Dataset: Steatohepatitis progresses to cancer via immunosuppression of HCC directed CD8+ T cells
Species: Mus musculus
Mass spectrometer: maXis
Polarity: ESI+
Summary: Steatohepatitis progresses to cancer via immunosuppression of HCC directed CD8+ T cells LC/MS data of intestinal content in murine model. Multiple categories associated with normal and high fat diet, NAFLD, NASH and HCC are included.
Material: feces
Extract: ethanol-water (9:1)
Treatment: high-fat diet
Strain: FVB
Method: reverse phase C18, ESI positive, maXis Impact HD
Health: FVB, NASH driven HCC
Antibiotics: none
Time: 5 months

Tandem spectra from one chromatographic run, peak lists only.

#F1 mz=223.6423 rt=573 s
mz I(rel)
85.099 99
86.976 56
95.085 147
111.968 134
130.998 233
141.168 78
149.010 263
159.048 121
160.981 78
166.997 86
167.020 237
184.031 138
203.104 159
203.130 552
212.134 1000
214.080 52
222.113 69

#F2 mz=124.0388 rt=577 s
mz I(rel)
123.059 144
123.092 137
124.040 910
124.086 1000

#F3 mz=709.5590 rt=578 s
mz I(rel)
353.264 902
354.266 239
363.268 64
379.280 1000
380.286 188
541.416 53

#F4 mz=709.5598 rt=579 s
mz I(rel)
353.266 1000
354.268 159
355.269 53
363.265 41
379.281 861
380.283 191

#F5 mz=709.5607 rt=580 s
mz I(rel)
353.266 1000
354.267 218
379.280 902
380.282 164

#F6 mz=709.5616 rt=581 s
mz I(rel)
184.075 48
353.264 1000
354.268 183
355.276 51
379.281 861
380.282 207
381.281 52

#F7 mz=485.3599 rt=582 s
mz I(rel)
119.086 26
121.067 29
121.101 23
132.102 21
166.068 20
189.155 20
197.076 36
205.199 21
216.925 20
220.002 34
237.111 42
255.082 23
283.104 22
313.203 35
321.275 146
322.267 29
337.233 20
339.209 46
344.217 25
392.185 32
431.352 20
446.269 20
469.293 38
482.366 42
482.382 47
483.313 76
483.374 299
485.360 1000

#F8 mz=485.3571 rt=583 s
mz I(rel)
98.983 24
123.114 51
149.135 25
154.071 29
159.114 30
165.123 40
177.050 26
179.062 25
185.009 35
197.074 56
200.101 25
205.152 25
225.172 23
232.174 23
305.125 26
320.102 26
321.281 134
322.273 33
330.153 26
360.019 45
379.724 30
423.303 24
424.171 32
470.295 24
482.370 68
483.296 48
483.376 494
485.359 1000

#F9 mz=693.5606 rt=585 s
mz I(rel)
184.069 23
198.998 21
241.051 32
243.741 23
294.235 21
334.158 25
335.163 31
337.165 161
338.172 57
339.158 52
354.268 26
355.191 27
360.172 21
362.736 24
363.766 25
367.315 36
379.291 24
411.221 49
412.232 21
437.131 25
503.272 32
621.613 23
690.514 55
690.571 71
691.448 31
691.491 29
691.578 47
693.564 1000

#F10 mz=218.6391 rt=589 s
mz I(rel)
81.073 65
95.084 223
97.106 113
130.998 325
131.972 79
135.116 86
149.013 777
167.023 216
173.069 79
185.031 134
198.099 79
198.131 92
203.184 130
207.133 1000
208.128 82
217.095 89

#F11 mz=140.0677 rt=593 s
mz I(rel)
99.056 123
99.082 85
114.087 137
115.962 113
116.976 151
118.966 113
126.968 113
140.070 1000

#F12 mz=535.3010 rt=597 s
mz I(rel)
126.030 62
132.098 65
142.022 34
147.999 32
236.153 34
240.097 42
259.045 32
307.119 39
325.153 35
339.218 40
340.239 33
359.238 32
362.301 37
370.740 61
395.269 61
397.375 37
413.221 37
413.371 34
481.256 41
497.262 42
511.696 35
517.340 32
532.364 51
532.411 37
533.261 48
533.297 43
533.378 145
535.301 1000

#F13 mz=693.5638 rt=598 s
mz I(rel)
173.117 22
183.031 28
192.953 20
310.227 22
315.157 21
316.290 28
337.166 102
338.166 26
353.261 28
367.322 31
379.273 26
379.301 23
380.205 20
397.756 25
408.180 20
417.698 21
429.178 20
565.729 24
578.526 25
636.345 26
660.555 20
690.436 22
690.499 23
690.571 44
691.402 39
691.449 87
691.510 68
693.563 1000

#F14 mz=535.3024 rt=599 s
mz I(rel)
99.119 31
108.043 44
117.051 34
117.879 39
120.089 60
123.115 29
135.926 31
137.059 39
201.990 33
265.253 40
288.991 37
294.129 32
296.237 33
315.288 34
335.703 32
357.154 37
363.762 31
375.225 30
397.277 48
430.359 33
431.228 55
452.305 30
453.148 31
497.285 41
533.371 69
533.428 96
533.491 36
535.302 1000

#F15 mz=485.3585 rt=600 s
mz I(rel)
482.364 31
483.330 24
483.378 446
485.358 1000

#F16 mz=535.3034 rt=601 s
mz I(rel)
99.079 108
119.085 145
132.089 52
142.024 98
147.998 56
153.035 58
205.129 50
207.100 46
217.122 44
257.068 44
265.221 71
279.087 60
293.207 56
308.184 54
325.203 71
340.237 62
357.224 56
371.266 56
375.709 46
397.371 185
403.315 68
435.493 54
516.408 50
518.316 46
532.274 68
532.365 56
533.381 89
535.303 1000

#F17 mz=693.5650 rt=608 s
mz I(rel)
84.045 34
140.080 27
146.956 31
158.106 27
184.945 32
229.130 36
291.072 36
294.162 30
313.263 55
314.171 29
335.261 33
339.203 29
343.187 27
356.277 27
367.320 29
370.234 39
453.297 34
485.353 52
502.211 33
504.283 35
520.845 27
607.414 36
613.562 37
634.395 27
691.390 39
691.461 30
691.570 31
693.565 1000

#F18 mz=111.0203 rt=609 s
mz I(rel)
79.002 201
87.006 727
87.997 345
96.010 353
97.010 1000
98.021 237
99.017 266
100.016 273
100.989 122
103.047 166
108.845 86
108.875 115
109.010 216

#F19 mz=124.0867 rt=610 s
mz I(rel)
107.015 42
124.086 1000

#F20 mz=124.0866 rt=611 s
mz I(rel)
123.055 42
123.092 215
124.037 671
124.087 1000
124.166 32

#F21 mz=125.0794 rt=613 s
mz I(rel)
80.049 729
98.063 864
108.045 621
115.965 486
116.971 729
118.965 1000

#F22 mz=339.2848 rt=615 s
mz I(rel)
86.095 20
127.076 18
137.132 41
209.101 26
237.223 19
294.215 20
299.160 25
313.204 35
314.697 26
321.318 24
331.217 59
335.203 23
336.225 33
337.267 440
339.287 1000

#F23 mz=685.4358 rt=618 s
mz I(rel)
84.082 32
137.097 32
227.175 37
239.233 86
266.297 49
277.212 31
285.138 32
321.290 49
325.212 45
341.204 34
345.757 34
353.203 40
363.198 59
365.298 79
366.306 90
367.290 38
383.200 36
413.301 56
422.310 36
465.319 37
504.226 45
523.330 32
550.254 39
637.522 38
666.483 37
683.461 74
683.527 40
685.436 1000

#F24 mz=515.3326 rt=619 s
mz I(rel)
82.933 39
82.944 35
142.025 153
148.967 44
175.066 40
179.118 35
209.080 33
230.960 37
234.086 51
235.125 35
241.243 42
255.124 35
255.208 70
260.096 37
276.976 37
347.268 49
391.348 35
401.292 61
458.263 47
468.875 54
477.254 37
488.778 40
497.310 56
500.289 35
512.263 42
513.314 47
513.352 205
515.336 1000

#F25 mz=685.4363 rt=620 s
mz I(rel)
109.103 33
110.070 32
184.071 49
215.137 45
267.195 39
282.118 44
289.264 40
309.220 42
313.276 69
315.184 50
355.247 38
361.223 33
365.273 34
365.305 113
366.307 144
367.311 48
397.212 33
398.209 34
427.308 38
473.281 37
517.210 34
517.339 32
623.410 32
637.526 32
642.457 38
653.125 37
683.480 37
685.437 1000

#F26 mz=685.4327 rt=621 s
mz I(rel)
81.071 24
132.066 25
202.164 22
209.149 26
251.169 21
264.278 24
291.199 27
312.187 23
320.294 24
331.276 22
340.280 20
357.223 25
365.300 39
375.313 21
513.261 24
521.358 30
559.041 24
566.470 24
567.486 21
584.793 21
602.493 35
618.185 31
629.314 30
639.070 24
651.458 20
682.515 32
683.516 38
685.436 1000

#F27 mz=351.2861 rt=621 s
mz I(rel)
97.102 104
112.967 88
127.096 76
137.097 68
160.973 100
166.084 84
184.071 108
213.016 76
217.066 64
232.207 52
264.190 72
264.265 68
306.830 96
306.987 88
310.212 64
311.156 129
324.258 68
331.050 68
331.195 80
331.222 76
333.136 137
333.305 64
336.867 125
339.223 129
349.182 84
349.211 72
349.271 153
351.287 1000

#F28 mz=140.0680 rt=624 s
mz I(rel)
81.071 172
114.088 394
116.971 278
118.964 106
125.052 136
140.064 1000

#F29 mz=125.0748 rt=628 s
mz I(rel)
78.034 196
84.959 159
107.084 87
116.976 159
125.072 1000

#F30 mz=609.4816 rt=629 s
mz I(rel)
327.158 41
327.226 1000
328.228 131
606.452 52
609.489 87

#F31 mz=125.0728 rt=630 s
mz I(rel)
78.029 461
83.049 590
84.045 974
84.056 615
84.961 1000
117.958 564

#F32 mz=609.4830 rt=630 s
mz I(rel)
327.225 1000
328.226 149
329.224 41
590.460 43
591.472 64
606.447 66
607.479 67
609.492 58

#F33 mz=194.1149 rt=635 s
mz I(rel)
135.044 312
151.997 61
176.080 70
194.116 1000

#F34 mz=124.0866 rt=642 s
mz I(rel)
106.068 43
124.086 1000

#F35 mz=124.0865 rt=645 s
mz I(rel)
80.046 47
124.087 1000

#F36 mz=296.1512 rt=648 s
mz I(rel)
80.949 47
159.962 47
183.097 66
198.762 60
201.089 86
206.083 77
208.094 51
222.116 118
226.098 86
229.117 60
232.092 49
233.903 62
241.127 124
243.124 54
252.125 197
253.123 47
256.263 1000
257.262 144
264.124 183
265.131 94

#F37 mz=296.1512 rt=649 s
mz I(rel)
83.087 58
127.112 75
147.068 44
158.964 127
205.072 55
207.089 97
223.123 72
227.113 89
238.248 44
242.122 158
243.115 175
246.120 55
249.183 50
250.129 50
252.116 177
254.134 69
256.262 1000
257.268 122
259.240 42
264.127 382
266.151 86
272.909 66
273.866 58
277.189 53
280.187 75

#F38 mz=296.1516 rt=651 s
mz I(rel)
95.086 89
97.103 119
107.048 51
166.071 51
186.067 102
203.885 94
219.093 111
223.125 260
226.096 94
226.949 187
228.898 81
231.117 140
245.110 106
249.100 149
256.263 1000
257.264 208
260.823 123
264.131 157
269.088 85
276.114 149
277.212 111
296.148 98

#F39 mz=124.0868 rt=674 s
mz I(rel)
115.963 57
124.087 1000

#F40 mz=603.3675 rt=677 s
mz I(rel)
95.089 40
125.096 44
146.102 43
177.159 41
183.069 46
192.975 49
263.164 46
263.198 50
264.171 52
270.128 46
277.217 75
302.214 43
319.199 41
334.228 40
337.103 41
444.382 40
446.285 52
462.853 49
467.328 43
469.879 53
475.381 43
566.375 41
585.477 53
600.471 134
601.371 70
601.442 56
601.484 166
603.367 1000

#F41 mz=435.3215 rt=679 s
mz I(rel)
76.886 65
95.082 48
101.071 34
140.066 32
163.112 41
166.983 28
167.101 39
211.021 28
246.982 28
250.832 23
263.247 21
285.073 51
296.105 44
311.821 44
320.849 51
328.144 58
414.304 65
415.378 23
419.389 27
432.736 51
433.293 25
433.326 32
433.381 41
435.323 1000

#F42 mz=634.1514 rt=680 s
mz I(rel)
81.071 153
147.114 68
150.137 60
155.004 62
179.033 64
224.066 76
279.235 60
299.070 95
300.060 66
301.064 60
305.187 64
355.064 80
356.065 117
357.064 169
358.043 64
371.132 78
372.112 62
373.086 140
374.101 313
446.114 89
475.457 66
533.298 68
617.532 60
631.391 237
631.482 153
631.526 111
632.448 132
634.148 1000

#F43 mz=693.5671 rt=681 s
mz I(rel)
111.106 18
207.113 14
244.098 13
266.848 13
283.261 28
330.211 18
331.215 14
338.264 16
350.010 13
351.213 18
354.262 13
355.258 16
373.270 16
429.272 16
496.825 14
522.602 14
526.339 16
549.450 14
555.496 14
558.461 13
561.156 16
578.338 16
601.523 24
607.388 14
690.408 21
690.497 18
691.523 35
693.560 1000

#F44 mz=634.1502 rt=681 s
mz I(rel)
91.058 800
125.133 264
174.061 264
179.103 264
224.074 273
225.040 363
227.039 536
233.236 336
235.238 255
271.098 273
286.999 427
299.066 345
322.233 273
326.975 327
331.312 327
371.098 309
372.100 1000
374.092 554
374.234 300
445.121 291
446.109 318
497.351 273
513.436 300
526.007 264
631.445 927
631.508 473
632.403 509
632.477 300

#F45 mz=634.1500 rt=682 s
mz I(rel)
95.088 48
101.069 88
122.107 48
149.110 47
151.147 48
168.063 56
177.088 44
204.084 53
226.066 47
261.082 50
298.101 44
324.117 47
335.143 85
338.154 50
356.083 44
357.073 50
360.152 48
372.099 65
373.103 65
375.115 45
393.322 51
507.326 50
541.457 64
565.467 58
631.306 55
631.390 77
631.513 68
634.146 1000

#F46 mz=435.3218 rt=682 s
mz I(rel)
80.948 34
141.140 57
183.040 32
189.088 40
197.008 38
254.929 40
264.272 32
292.266 32
326.033 59
345.103 34
376.973 45
415.334 47
420.388 28
433.255 38
435.322 1000

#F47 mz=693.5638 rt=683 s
mz I(rel)
115.039 23
121.104 15
149.131 18
157.128 15
165.124 24
198.991 15
215.143 19
234.173 15
262.045 23
283.262 26
291.165 16
296.298 20
353.261 25
355.267 49
373.263 19
377.387 18
448.298 15
516.657 21
524.283 15
600.362 18
633.502 16
640.450 31
673.492 19
690.432 21
690.552 33
691.468 34
691.795 19
693.565 1000

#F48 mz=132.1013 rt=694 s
mz I(rel)
86.097 1000
97.012 40
98.007 50
111.020 52
132.099 568

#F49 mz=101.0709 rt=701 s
mz I(rel)
97.511 71
101.071 1000

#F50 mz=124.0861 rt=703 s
mz I(rel)
116.968 22
124.086 1000

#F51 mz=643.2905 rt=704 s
mz I(rel)
83.049 25
107.065 28
124.122 35
133.090 32
142.045 32
166.998 28
171.008 27
213.183 30
227.013 27
255.116 25
257.188 26
291.205 29
325.210 27
332.255 33
341.201 27
349.004 30
364.265 25
374.232 40
439.276 25
494.822 25
605.420 31
606.014 37
611.882 34
622.452 26
630.961 25
640.461 130
641.472 78
643.289 1000
